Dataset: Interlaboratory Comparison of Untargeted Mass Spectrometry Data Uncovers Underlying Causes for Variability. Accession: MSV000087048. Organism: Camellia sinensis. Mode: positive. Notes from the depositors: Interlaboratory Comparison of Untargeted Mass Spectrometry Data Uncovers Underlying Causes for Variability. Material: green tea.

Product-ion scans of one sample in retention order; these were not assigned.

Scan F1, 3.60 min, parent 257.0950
pic 136.9315 / 18, pic 137.0244 / 100, pic 147.0443 / 57, pic 159.0809 / 54, pic 169.0650 / 18, pic 171.0822 / 21, pic 185.0600 / 10, pic 187.0760 / 44, pic 197.0600 / 34, pic 211.0728 / 12, pic 215.0706 / 74, pic 239.0707 / 23, pic 242.0569 / 10, pic 243.0658 / 21

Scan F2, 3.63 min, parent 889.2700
pic 129.0538 / 7, pic 147.0444 / 61, pic 269.0850 / 10, pic 279.0869 / 8, pic 291.0869 / 14, pic 293.1014 / 7, pic 296.0403 / 12, pic 303.0496 / 58, pic 309.0974 / 100, pic 310.0990 / 19, pic 430.0769 / 17, pic 441.1372 / 12, pic 511.1034 / 12, pic 592.6318 / 7

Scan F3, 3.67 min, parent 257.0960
pic 136.9302 / 5, pic 137.0242 / 100, pic 138.0273 / 9, pic 147.0445 / 61, pic 148.0477 / 7, pic 159.0813 / 22, pic 163.0402 / 5, pic 169.0658 / 7, pic 187.0760 / 16, pic 197.0608 / 13, pic 211.0758 / 13, pic 215.0705 / 29, pic 239.0711 / 20, pic 242.0572 / 7

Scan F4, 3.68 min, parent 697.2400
pic 97.0289 / 22, pic 147.0450 / 38, pic 159.0809 / 6, pic 167.0348 / 31, pic 215.0702 / 18, pic 243.0650 / 10, pic 257.0823 / 13, pic 261.0760 / 100, pic 262.0801 / 18, pic 279.0872 / 18

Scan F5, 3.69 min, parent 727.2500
pic 97.0293 / 23, pic 167.0346 / 79, pic 168.0382 / 7, pic 177.0554 / 78, pic 178.0585 / 9, pic 245.0808 / 19, pic 257.0805 / 9, pic 273.0757 / 8, pic 291.0872 / 100, pic 292.0902 / 17, pic 309.0977 / 26

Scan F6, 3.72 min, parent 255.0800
pic 137.0247 / 100, pic 147.0448 / 41

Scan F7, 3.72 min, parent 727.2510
pic 97.0289 / 24, pic 167.0348 / 78, pic 168.0382 / 8, pic 177.0552 / 86, pic 178.0580 / 11, pic 227.0693 / 5, pic 245.0818 / 19, pic 257.0810 / 10, pic 273.0750 / 9, pic 291.0878 / 100, pic 292.0916 / 20, pic 309.0968 / 28, pic 310.1012 / 6

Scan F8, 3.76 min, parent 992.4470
pic 608.2365 / 16, pic 687.2765 / 23, pic 743.3034 / 11, pic 771.3016 / 23, pic 772.3021 / 11, pic 788.3239 / 30, pic 789.3236 / 15, pic 947.3942 / 16, pic 948.3992 / 14, pic 964.4194 / 16, pic 974.4030 / 91, pic 975.3979 / 100, pic 976.3980 / 45, pic 977.3983 / 14

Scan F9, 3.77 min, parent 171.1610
pic 72.0449 / 44, pic 83.0856 / 21, pic 89.0713 / 100, pic 89.9401 / 27, pic 96.9611 / 7, pic 112.9568 / 26, pic 128.9509 / 5, pic 130.9662 / 23

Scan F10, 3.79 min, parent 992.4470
pic 608.2329 / 15, pic 687.2806 / 24, pic 771.3002 / 24, pic 788.3264 / 29, pic 789.3264 / 14, pic 812.3272 / 12, pic 891.3658 / 12, pic 930.3827 / 13, pic 947.3997 / 18, pic 964.4163 / 14, pic 974.4033 / 100, pic 975.3969 / 98, pic 976.3995 / 45, pic 977.3973 / 12

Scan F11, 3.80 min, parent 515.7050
pic 139.0377 / 21, pic 159.0890 / 19, pic 177.0534 / 84, pic 257.0798 / 28, pic 268.0647 / 36, pic 355.1216 / 85, pic 356.1181 / 22, pic 423.1448 / 19, pic 428.2174 / 22, pic 471.6680 / 22, pic 473.1151 / 31, pic 493.6804 / 100, pic 494.1963 / 31, pic 504.2404 / 23

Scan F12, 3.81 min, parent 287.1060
pic 107.0499 / 22, pic 121.0292 / 100, pic 122.0330 / 8, pic 139.0396 / 9, pic 147.0448 / 12, pic 167.0353 / 7, pic 193.0499 / 45, pic 194.0545 / 6, pic 245.0807 / 96, pic 246.0848 / 16, pic 255.0658 / 6, pic 269.0812 / 13

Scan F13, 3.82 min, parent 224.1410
pic 79.0540 / 6, pic 93.0708 / 33, pic 97.9689 / 17, pic 101.9513 / 9, pic 119.0497 / 5, pic 121.0302 / 7, pic 121.0654 / 33, pic 141.9596 / 8, pic 147.0095 / 6, pic 163.0243 / 15, pic 165.0546 / 100, pic 166.0578 / 13, pic 172.0289 / 9, pic 181.0338 / 4

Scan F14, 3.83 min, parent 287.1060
pic 107.0496 / 24, pic 121.0289 / 100, pic 122.0321 / 10, pic 139.0398 / 12, pic 147.0444 / 9, pic 151.0396 / 73, pic 152.0442 / 6, pic 167.0346 / 7, pic 193.0502 / 40, pic 194.0522 / 5, pic 227.0700 / 6, pic 245.0814 / 84, pic 246.0836 / 16, pic 269.0816 / 14

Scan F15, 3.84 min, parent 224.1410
pic 58.0655 / 7, pic 93.0701 / 32, pic 97.9691 / 11, pic 101.9510 / 12, pic 119.0476 / 4, pic 121.0304 / 6, pic 121.0652 / 26, pic 141.9608 / 8, pic 165.0548 / 100, pic 166.0589 / 10, pic 207.9879 / 7

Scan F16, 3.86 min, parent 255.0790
pic 137.0235 / 100, pic 138.0287 / 11, pic 147.0448 / 49, pic 163.0408 / 11, pic 163.0731 / 12, pic 199.0766 / 34, pic 211.0774 / 14, pic 227.0698 / 19, pic 239.0705 / 19

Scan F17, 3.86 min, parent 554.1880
pic 205.0503 / 15, pic 250.1081 / 100, pic 251.1119 / 15, pic 262.1069 / 28, pic 384.1440 / 13

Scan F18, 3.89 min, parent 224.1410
pic 79.0540 / 8, pic 93.0701 / 31, pic 94.0754 / 5, pic 97.9696 / 8, pic 101.9504 / 9, pic 119.0491 / 4, pic 121.0647 / 23, pic 141.9590 / 7, pic 163.0740 / 36, pic 165.0551 / 100, pic 166.0591 / 9

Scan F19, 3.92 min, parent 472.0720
pic 139.0405 / 37, pic 167.9919 / 52, pic 214.9857 / 35, pic 304.0099 / 22, pic 333.0778 / 74, pic 334.0209 / 41, pic 335.0177 / 35, pic 336.1029 / 21, pic 349.0057 / 37, pic 432.1956 / 28, pic 433.1861 / 22, pic 454.2581 / 37, pic 455.3498 / 100, pic 456.3554 / 35

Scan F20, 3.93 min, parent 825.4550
pic 455.3527 / 100, pic 456.3562 / 33, pic 457.3577 / 6, pic 473.3635 / 4, pic 649.3946 / 13, pic 650.3984 / 5

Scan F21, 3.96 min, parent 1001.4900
pic 451.3191 / 6, pic 469.3312 / 100, pic 470.3336 / 30, pic 471.3373 / 7, pic 487.3412 / 57, pic 488.3470 / 18, pic 613.3668 / 9, pic 631.3829 / 98, pic 632.3880 / 34, pic 633.3929 / 10, pic 649.3939 / 63, pic 650.3982 / 24, pic 825.4263 / 25, pic 826.4251 / 13

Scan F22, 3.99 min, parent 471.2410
pic 135.1169 / 8, pic 177.0542 / 11, pic 271.0603 / 46, pic 271.0983 / 8, pic 304.0116 / 33, pic 316.0110 / 33, pic 333.0810 / 100, pic 334.0802 / 20, pic 335.0941 / 62, pic 349.0058 / 17, pic 351.1390 / 8, pic 406.3193 / 8, pic 407.3330 / 9, pic 453.3337 / 16

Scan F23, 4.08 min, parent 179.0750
pic 95.0485 / 14, pic 97.9694 / 95, pic 97.9927 / 11, pic 98.9618 / 100, pic 100.9584 / 28, pic 108.9632 / 8, pic 109.9657 / 9, pic 119.0491 / 8, pic 137.9649 / 12, pic 140.9487 / 19, pic 141.9587 / 46, pic 146.0325 / 18, pic 164.0359 / 11, pic 164.0508 / 13

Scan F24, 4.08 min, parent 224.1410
pic 79.0551 / 4, pic 93.0695 / 32, pic 97.9692 / 5, pic 101.9501 / 9, pic 119.0509 / 5, pic 121.0651 / 31, pic 162.0179 / 13, pic 165.0551 / 100, pic 166.0572 / 8

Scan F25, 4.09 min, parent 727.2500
pic 97.0288 / 12, pic 137.0240 / 7, pic 167.0347 / 47, pic 168.0374 / 5, pic 177.0554 / 72, pic 178.0585 / 8, pic 245.0809 / 15, pic 257.0813 / 100, pic 258.0848 / 17, pic 273.0754 / 6, pic 291.0866 / 61, pic 292.0898 / 11, pic 309.0968 / 13, pic 419.1340 / 8

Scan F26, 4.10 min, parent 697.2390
pic 97.0293 / 16, pic 137.0235 / 6, pic 147.0450 / 43, pic 167.0338 / 27, pic 215.0709 / 14, pic 243.0655 / 6, pic 257.0811 / 100, pic 258.0846 / 16, pic 261.0762 / 70, pic 262.0807 / 12, pic 279.0870 / 14, pic 285.0773 / 6, pic 419.1321 / 8, pic 447.1317 / 7

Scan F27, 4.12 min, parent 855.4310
pic 467.3151 / 13, pic 468.3191 / 4, pic 485.3271 / 100, pic 486.3304 / 34, pic 487.3328 / 6, pic 503.3378 / 46, pic 504.3408 / 15, pic 661.3580 / 6

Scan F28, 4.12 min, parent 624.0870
pic 136.0216 / 11, pic 167.9947 / 20, pic 287.0558 / 18, pic 304.0104 / 12, pic 319.0269 / 11, pic 334.0210 / 69, pic 335.0230 / 14, pic 454.0420 / 100, pic 455.0446 / 26, pic 456.0403 / 13, pic 472.0523 / 13, pic 486.0309 / 77, pic 487.0344 / 20, pic 488.0323 / 10

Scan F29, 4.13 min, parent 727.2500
pic 97.0297 / 12, pic 137.0225 / 5, pic 167.0350 / 51, pic 177.0545 / 77, pic 178.0600 / 11, pic 245.0806 / 14, pic 257.0812 / 100, pic 258.0837 / 16, pic 273.0781 / 8, pic 291.0869 / 58, pic 292.0918 / 12, pic 309.0899 / 8, pic 309.1067 / 6, pic 419.1351 / 6

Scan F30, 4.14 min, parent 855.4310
pic 467.3148 / 15, pic 485.3270 / 100, pic 486.3282 / 36, pic 487.3322 / 6, pic 503.3373 / 47, pic 504.3401 / 16, pic 661.3558 / 6

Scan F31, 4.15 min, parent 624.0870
pic 136.0231 / 18, pic 167.9943 / 18, pic 287.0558 / 15, pic 304.0095 / 16, pic 319.0280 / 17, pic 334.0219 / 72, pic 335.0241 / 14, pic 454.0444 / 100, pic 455.0430 / 32, pic 456.0400 / 12, pic 472.0496 / 15, pic 486.0320 / 92, pic 487.0339 / 25, pic 488.0287 / 13

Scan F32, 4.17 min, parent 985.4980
pic 453.3376 / 100, pic 454.3405 / 32, pic 455.3454 / 6, pic 471.3471 / 12, pic 615.3906 / 88, pic 616.3931 / 36, pic 617.3987 / 8, pic 633.4008 / 7, pic 647.3799 / 20, pic 648.3834 / 9, pic 809.4326 / 27, pic 810.4358 / 13

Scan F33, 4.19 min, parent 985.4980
pic 453.3369 / 100, pic 454.3406 / 32, pic 455.3435 / 5, pic 471.3471 / 11, pic 615.3897 / 85, pic 616.3931 / 33, pic 617.3960 / 7, pic 633.3997 / 7, pic 647.3793 / 19, pic 648.3820 / 8, pic 809.4315 / 26, pic 810.4349 / 12

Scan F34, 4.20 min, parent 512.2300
pic 177.0518 / 19, pic 177.0652 / 11, pic 275.0054 / 18, pic 327.1726 / 54, pic 327.6689 / 32, pic 336.1839 / 17, pic 349.0090 / 56, pic 377.0461 / 13, pic 384.1947 / 14, pic 391.0175 / 11, pic 409.0289 / 12, pic 453.3366 / 100, pic 454.3448 / 24, pic 471.3457 / 35

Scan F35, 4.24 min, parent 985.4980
pic 453.3363 / 92, pic 454.3391 / 32, pic 471.3474 / 11, pic 597.3790 / 30, pic 598.3824 / 12, pic 615.3888 / 100, pic 616.3921 / 43, pic 617.3947 / 11, pic 633.4026 / 8, pic 647.3782 / 19, pic 648.3838 / 8, pic 791.4238 / 12, pic 809.4330 / 26, pic 810.4380 / 12

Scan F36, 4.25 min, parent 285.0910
pic 121.0284 / 23, pic 123.0448 / 100, pic 137.0249 / 17, pic 139.0398 / 33, pic 147.0444 / 26, pic 148.0506 / 12, pic 151.0418 / 15, pic 153.0550 / 19, pic 161.0627 / 36, pic 163.0409 / 16, pic 165.0219 / 23, pic 169.0397 / 12, pic 229.0846 / 11, pic 257.0849 / 17

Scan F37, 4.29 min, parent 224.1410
pic 79.0554 / 9, pic 93.0705 / 30, pic 97.9695 / 6, pic 101.9500 / 12, pic 119.0513 / 6, pic 121.0648 / 27, pic 141.9591 / 5, pic 165.0554 / 100, pic 166.0580 / 10

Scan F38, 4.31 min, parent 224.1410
pic 58.0651 / 5, pic 79.0545 / 9, pic 93.0701 / 28, pic 97.9692 / 11, pic 101.9498 / 13, pic 121.0652 / 28, pic 165.0551 / 100, pic 166.0593 / 11

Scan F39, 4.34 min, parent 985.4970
pic 453.3362 / 100, pic 454.3409 / 39, pic 455.3432 / 9, pic 471.3484 / 26, pic 472.3498 / 7, pic 513.3566 / 12, pic 597.3776 / 21, pic 598.3822 / 11, pic 615.3896 / 82, pic 616.3920 / 33, pic 647.3864 / 13, pic 648.3839 / 9, pic 809.4280 / 14, pic 810.4321 / 9

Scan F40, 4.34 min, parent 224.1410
pic 58.0656 / 4, pic 79.0533 / 8, pic 91.0549 / 5, pic 93.0704 / 24, pic 97.9690 / 7, pic 101.9510 / 12, pic 121.0654 / 35, pic 122.0678 / 5, pic 165.0553 / 100, pic 166.0573 / 10, pic 167.0710 / 4

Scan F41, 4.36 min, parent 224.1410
pic 58.0652 / 4, pic 60.0810 / 4, pic 79.0542 / 8, pic 93.0703 / 38, pic 97.9705 / 6, pic 101.9499 / 17, pic 119.0504 / 7, pic 121.0662 / 25, pic 165.0551 / 100, pic 166.0602 / 10

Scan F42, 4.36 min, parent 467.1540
pic 131.0493 / 73, pic 163.0393 / 100, pic 164.0415 / 14, pic 165.0539 / 5, pic 175.1487 / 13, pic 189.1653 / 5, pic 261.1467 / 5, pic 287.0892 / 13, pic 317.0977 / 8, pic 319.0810 / 41, pic 320.0851 / 9, pic 411.0733 / 5, pic 451.3210 / 19, pic 467.1573 / 6

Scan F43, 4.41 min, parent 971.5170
pic 439.3571 / 100, pic 440.3611 / 32, pic 441.3631 / 5, pic 457.3667 / 8, pic 601.4102 / 58, pic 602.4122 / 21, pic 603.4172 / 5, pic 619.4206 / 5, pic 633.4000 / 26, pic 634.4026 / 11, pic 795.4507 / 14, pic 796.4540 / 7

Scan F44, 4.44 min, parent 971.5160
pic 439.3566 / 100, pic 440.3591 / 32, pic 441.3651 / 6, pic 457.3667 / 10, pic 458.3690 / 4, pic 469.3340 / 11, pic 601.4091 / 59, pic 602.4133 / 26, pic 619.4172 / 5, pic 633.3996 / 19, pic 634.4053 / 7, pic 795.4500 / 10, pic 796.4547 / 5, pic 809.4286 / 5

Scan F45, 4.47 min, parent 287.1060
pic 135.0444 / 44, pic 137.0238 / 15, pic 137.0605 / 24, pic 139.0394 / 11, pic 149.0596 / 8, pic 153.0551 / 42, pic 163.0402 / 96, pic 164.0412 / 13, pic 177.0546 / 40, pic 249.0569 / 7, pic 259.0969 / 31, pic 269.0800 / 100, pic 270.0854 / 16, pic 271.0943 / 9

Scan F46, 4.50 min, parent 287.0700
pic 123.0448 / 62, pic 135.0462 / 19, pic 137.0228 / 13, pic 139.0403 / 41, pic 147.0439 / 35, pic 149.0603 / 24, pic 153.0545 / 100, pic 163.0397 / 25, pic 167.0356 / 11, pic 177.0547 / 24, pic 179.0729 / 12, pic 249.0480 / 12, pic 259.0961 / 22, pic 269.0816 / 33

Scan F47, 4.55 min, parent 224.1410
pic 58.0640 / 5, pic 79.0563 / 5, pic 93.0704 / 33, pic 97.9689 / 13, pic 101.9510 / 17, pic 119.0513 / 4, pic 121.0641 / 24, pic 137.9648 / 4, pic 141.9626 / 7, pic 165.0549 / 100, pic 166.0568 / 8

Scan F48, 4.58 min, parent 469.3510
pic 147.0447 / 58, pic 149.1361 / 19, pic 175.1476 / 88, pic 189.1628 / 19, pic 217.1600 / 28, pic 233.1532 / 53, pic 237.1489 / 47, pic 261.1519 / 32, pic 405.3178 / 40, pic 423.3188 / 17, pic 433.3114 / 43, pic 451.3189 / 100, pic 452.3062 / 18, pic 452.3308 / 25

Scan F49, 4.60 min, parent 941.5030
pic 453.3374 / 74, pic 454.3406 / 24, pic 471.3467 / 16, pic 472.3485 / 5, pic 615.3887 / 65, pic 616.3903 / 23, pic 617.3963 / 5, pic 647.3762 / 33, pic 648.3816 / 15, pic 809.4305 / 100, pic 810.4330 / 50, pic 811.4375 / 14

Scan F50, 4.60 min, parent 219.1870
pic 58.0615 / 7, pic 93.0715 / 8, pic 118.9212 / 9, pic 119.0501 / 37, pic 136.9318 / 69, pic 142.0680 / 13, pic 147.0464 / 16, pic 163.0380 / 24, pic 173.1340 / 10, pic 178.1213 / 30, pic 178.1323 / 16, pic 179.1241 / 9, pic 203.1438 / 100, pic 204.1478 / 17

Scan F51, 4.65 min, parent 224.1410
pic 60.0798 / 4, pic 79.0544 / 10, pic 93.0703 / 39, pic 97.9691 / 9, pic 101.9510 / 15, pic 119.0493 / 5, pic 121.0654 / 35, pic 137.9650 / 5, pic 162.0169 / 8, pic 165.0551 / 100, pic 166.0595 / 11

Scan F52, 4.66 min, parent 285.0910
pic 123.0374 / 19, pic 137.0246 / 77, pic 149.0604 / 29, pic 151.0390 / 23, pic 163.0389 / 24, pic 163.0706 / 21, pic 177.0571 / 34, pic 225.0574 / 48, pic 229.0847 / 100, pic 230.0826 / 19, pic 241.0838 / 18, pic 257.0850 / 78, pic 269.0843 / 38, pic 270.0889 / 18

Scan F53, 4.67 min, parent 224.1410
pic 79.0550 / 14, pic 81.0705 / 6, pic 93.0702 / 30, pic 97.9711 / 8, pic 101.9496 / 14, pic 121.0651 / 25, pic 121.0995 / 6, pic 141.9599 / 8, pic 163.1490 / 10, pic 165.0555 / 100, pic 166.0592 / 12, pic 180.1745 / 20, pic 181.1805 / 6, pic 208.1690 / 25

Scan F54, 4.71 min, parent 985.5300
pic 207.0657 / 8, pic 435.3227 / 22, pic 453.3371 / 100, pic 454.3380 / 38, pic 455.3448 / 9, pic 469.3276 / 5, pic 471.3464 / 15, pic 472.3513 / 6, pic 487.3452 / 5, pic 495.3515 / 6, pic 611.3531 / 7, pic 615.4100 / 4, pic 647.3763 / 10, pic 809.4310 / 6

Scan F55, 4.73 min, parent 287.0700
pic 137.0229 / 21, pic 139.0411 / 44, pic 147.0464 / 27, pic 151.0359 / 15, pic 163.0734 / 100, pic 166.9085 / 18, pic 177.0565 / 20, pic 177.0896 / 35, pic 203.0020 / 36, pic 207.0990 / 12, pic 228.9803 / 12, pic 233.0079 / 19, pic 245.0810 / 14, pic 273.1478 / 14

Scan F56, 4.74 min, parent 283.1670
pic 177.0888 / 100, pic 178.0894 / 10, pic 207.0998 / 20

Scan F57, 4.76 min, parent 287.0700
pic 81.0723 / 54, pic 95.0492 / 32, pic 121.0634 / 39, pic 122.0631 / 48, pic 123.0450 / 66, pic 125.0622 / 32, pic 126.9457 / 31, pic 137.0238 / 100, pic 137.0611 / 48, pic 139.0397 / 74, pic 151.0388 / 59, pic 199.0775 / 28, pic 219.9919 / 70, pic 249.0468 / 42

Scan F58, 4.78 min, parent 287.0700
pic 121.0323 / 19, pic 123.0469 / 27, pic 133.1345 / 13, pic 137.0254 / 53, pic 137.0615 / 100, pic 139.0378 / 51, pic 163.0749 / 15, pic 203.1395 / 14, pic 219.9877 / 28, pic 245.0805 / 19, pic 245.1068 / 13, pic 249.0467 / 20, pic 258.0639 / 14, pic 269.0736 / 20

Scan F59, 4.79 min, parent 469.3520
pic 175.1493 / 9, pic 189.1667 / 15, pic 217.1634 / 13, pic 233.1550 / 13, pic 235.1697 / 17, pic 365.2933 / 10, pic 405.3161 / 12, pic 423.3267 / 15, pic 424.3287 / 10, pic 433.3118 / 9, pic 439.3204 / 50, pic 451.3197 / 100, pic 452.3193 / 43, pic 453.3384 / 13

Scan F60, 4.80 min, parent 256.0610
pic 165.9786 / 4, pic 194.0101 / 100, pic 195.0128 / 12, pic 196.0064 / 10

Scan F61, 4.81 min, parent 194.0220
pic 71.9525 / 7, pic 72.9376 / 8, pic 110.0705 / 7, pic 113.9645 / 30, pic 135.0439 / 14, pic 136.0235 / 15, pic 138.0663 / 100, pic 139.0701 / 8, pic 165.9785 / 30

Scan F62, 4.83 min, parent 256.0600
pic 136.9323 / 9, pic 165.9783 / 4, pic 194.0098 / 100, pic 195.0122 / 11, pic 196.0061 / 10

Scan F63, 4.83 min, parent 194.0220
pic 71.9509 / 6, pic 72.9374 / 8, pic 110.0742 / 5, pic 113.9649 / 21, pic 135.0450 / 13, pic 138.0666 / 100, pic 139.0689 / 8

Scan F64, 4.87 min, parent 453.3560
pic 147.0458 / 15, pic 149.1341 / 7, pic 189.1637 / 16, pic 201.1649 / 18, pic 203.1785 / 14, pic 243.2114 / 6, pic 285.1814 / 6, pic 299.2025 / 9, pic 315.1921 / 9, pic 336.2827 / 11, pic 407.3303 / 9, pic 435.3257 / 100, pic 436.3281 / 36, pic 437.3286 / 7

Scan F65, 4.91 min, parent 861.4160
pic 375.0491 / 15, pic 495.3478 / 100, pic 509.3217 / 8, pic 513.3616 / 7, pic 685.3536 / 41, pic 686.3645 / 17

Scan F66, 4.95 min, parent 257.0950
pic 117.0335 / 4, pic 119.0480 / 4, pic 136.9321 / 69, pic 137.0237 / 100, pic 138.0266 / 13, pic 147.0440 / 66, pic 148.0495 / 5, pic 163.0393 / 6, pic 177.9583 / 4, pic 211.0751 / 13, pic 239.0695 / 19, pic 240.0700 / 6, pic 242.0600 / 8

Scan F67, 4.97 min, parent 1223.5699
pic 453.3356 / 22, pic 454.3390 / 7, pic 471.3448 / 5, pic 579.3670 / 50, pic 580.3710 / 19, pic 581.3720 / 5, pic 597.3773 / 37, pic 598.3800 / 13, pic 615.3870 / 5, pic 853.4511 / 100, pic 854.4544 / 58, pic 855.4570 / 17, pic 871.4608 / 27, pic 872.4627 / 16

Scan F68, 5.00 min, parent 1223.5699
pic 407.3294 / 6, pic 453.3355 / 26, pic 454.3400 / 8, pic 471.3481 / 6, pic 579.3685 / 48, pic 580.3736 / 20, pic 597.3779 / 34, pic 598.3798 / 17, pic 853.4510 / 100, pic 854.4530 / 64, pic 855.4530 / 15, pic 871.4603 / 31, pic 872.4641 / 17, pic 873.4636 / 5

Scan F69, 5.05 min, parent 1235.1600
pic 453.3369 / 100, pic 454.3404 / 34, pic 455.3432 / 6, pic 471.3473 / 17, pic 472.3508 / 6, pic 647.3792 / 29, pic 648.3820 / 12, pic 823.4101 / 7

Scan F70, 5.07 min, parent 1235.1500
pic 453.3365 / 100, pic 454.3394 / 34, pic 455.3426 / 6, pic 471.3481 / 19, pic 472.3493 / 6, pic 647.3793 / 26, pic 648.3810 / 12, pic 823.4104 / 7

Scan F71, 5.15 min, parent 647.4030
pic 453.3364 / 100, pic 454.3398 / 32, pic 455.3430 / 6

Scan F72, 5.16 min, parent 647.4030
pic 453.3363 / 100, pic 454.3394 / 36, pic 455.3421 / 5

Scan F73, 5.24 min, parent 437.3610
pic 151.1477 / 38, pic 163.1484 / 38, pic 189.1640 / 53, pic 191.1788 / 39, pic 201.1641 / 34, pic 203.1788 / 81, pic 217.1955 / 60, pic 233.1532 / 27, pic 247.1699 / 27, pic 273.1834 / 52, pic 285.1862 / 37, pic 287.2000 / 36, pic 367.1171 / 100, pic 421.1631 / 30

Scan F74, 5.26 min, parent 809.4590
pic 439.3572 / 100, pic 440.3607 / 33, pic 441.3642 / 6, pic 457.3675 / 5, pic 633.3995 / 14, pic 634.4030 / 6

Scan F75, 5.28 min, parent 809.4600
pic 439.3573 / 100, pic 440.3603 / 33, pic 441.3633 / 5, pic 457.3671 / 5, pic 633.3994 / 14, pic 634.4027 / 6

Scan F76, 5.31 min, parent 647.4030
pic 453.3369 / 100, pic 454.3402 / 33, pic 455.3431 / 6

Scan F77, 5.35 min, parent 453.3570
pic 173.1333 / 9, pic 189.1644 / 11, pic 191.1795 / 100, pic 192.1828 / 14, pic 201.1637 / 38, pic 203.1794 / 31, pic 217.1947 / 18, pic 219.1741 / 10, pic 233.1535 / 12, pic 237.1480 / 8, pic 247.1700 / 55, pic 265.1816 / 9, pic 435.3244 / 15, pic 437.3412 / 29

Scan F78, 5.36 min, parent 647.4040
pic 453.3363 / 100, pic 454.3402 / 38, pic 455.3466 / 12

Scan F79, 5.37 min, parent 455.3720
pic 189.1638 / 11, pic 191.1799 / 100, pic 192.1834 / 12, pic 201.1646 / 37, pic 203.1790 / 29, pic 205.1970 / 7, pic 217.1957 / 20, pic 219.1751 / 13, pic 233.1532 / 12, pic 247.1693 / 54, pic 248.1709 / 10, pic 265.1790 / 8, pic 437.3406 / 27, pic 438.3436 / 10

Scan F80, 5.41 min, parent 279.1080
pic 81.0684 / 7, pic 201.0463 / 100, pic 202.0499 / 11

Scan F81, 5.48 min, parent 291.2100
pic 81.0691 / 17, pic 109.0655 / 27, pic 119.0866 / 31, pic 131.0858 / 19, pic 135.0815 / 65, pic 139.0380 / 14, pic 145.1010 / 26, pic 147.0809 / 33, pic 157.1011 / 19, pic 161.0972 / 23, pic 217.1573 / 24, pic 249.1473 / 17, pic 273.1840 / 100, pic 274.1876 / 24

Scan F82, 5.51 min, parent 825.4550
pic 141.0186 / 25, pic 159.0292 / 26, pic 177.0398 / 21, pic 189.1639 / 8, pic 317.0506 / 16, pic 335.0615 / 12, pic 353.0724 / 14, pic 397.3096 / 14, pic 409.3468 / 23, pic 437.3419 / 96, pic 438.3448 / 32, pic 455.3522 / 100, pic 456.3550 / 35, pic 613.3724 / 10

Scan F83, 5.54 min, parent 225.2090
pic 83.0857 / 12, pic 100.1125 / 100, pic 101.1155 / 7, pic 143.1185 / 31

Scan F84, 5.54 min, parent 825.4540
pic 141.0181 / 23, pic 159.0285 / 27, pic 177.0386 / 19, pic 317.0508 / 18, pic 335.0618 / 14, pic 353.0720 / 13, pic 397.3107 / 15, pic 409.3461 / 26, pic 437.3417 / 100, pic 438.3456 / 33, pic 453.3354 / 14, pic 454.3400 / 25, pic 455.3517 / 98, pic 456.3566 / 36

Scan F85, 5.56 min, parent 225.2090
pic 83.0859 / 11, pic 100.1128 / 100, pic 101.1157 / 8, pic 143.1184 / 33, pic 165.0561 / 9

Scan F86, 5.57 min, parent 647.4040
pic 453.3367 / 100, pic 454.3394 / 35, pic 455.3445 / 6

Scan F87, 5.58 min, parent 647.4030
pic 453.3364 / 100, pic 454.3396 / 31, pic 455.3426 / 7

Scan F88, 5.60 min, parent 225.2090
pic 79.0531 / 8, pic 83.0865 / 11, pic 93.0696 / 25, pic 100.1126 / 100, pic 101.1171 / 6, pic 101.9515 / 19, pic 121.0653 / 20, pic 142.9779 / 7, pic 143.1188 / 34, pic 165.0551 / 71, pic 166.0581 / 11

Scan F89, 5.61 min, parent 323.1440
pic 267.0652 / 100, pic 268.0684 / 26

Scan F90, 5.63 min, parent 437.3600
pic 163.1485 / 47, pic 189.1646 / 58, pic 191.1799 / 61, pic 201.1640 / 39, pic 203.1783 / 36, pic 215.1797 / 32, pic 255.2104 / 38, pic 259.1687 / 23, pic 269.2250 / 28, pic 285.1857 / 100, pic 287.1989 / 28, pic 299.2016 / 26, pic 313.2164 / 29, pic 339.2308 / 28

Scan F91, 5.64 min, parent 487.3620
pic 83.0462 / 6, pic 235.1638 / 6, pic 261.1534 / 10, pic 324.0835 / 6, pic 328.0865 / 8, pic 337.0239 / 32, pic 393.0856 / 100, pic 394.0901 / 19, pic 423.3227 / 6, pic 424.3215 / 6, pic 441.3351 / 7, pic 447.1767 / 17, pic 469.3350 / 15, pic 472.3495 / 5
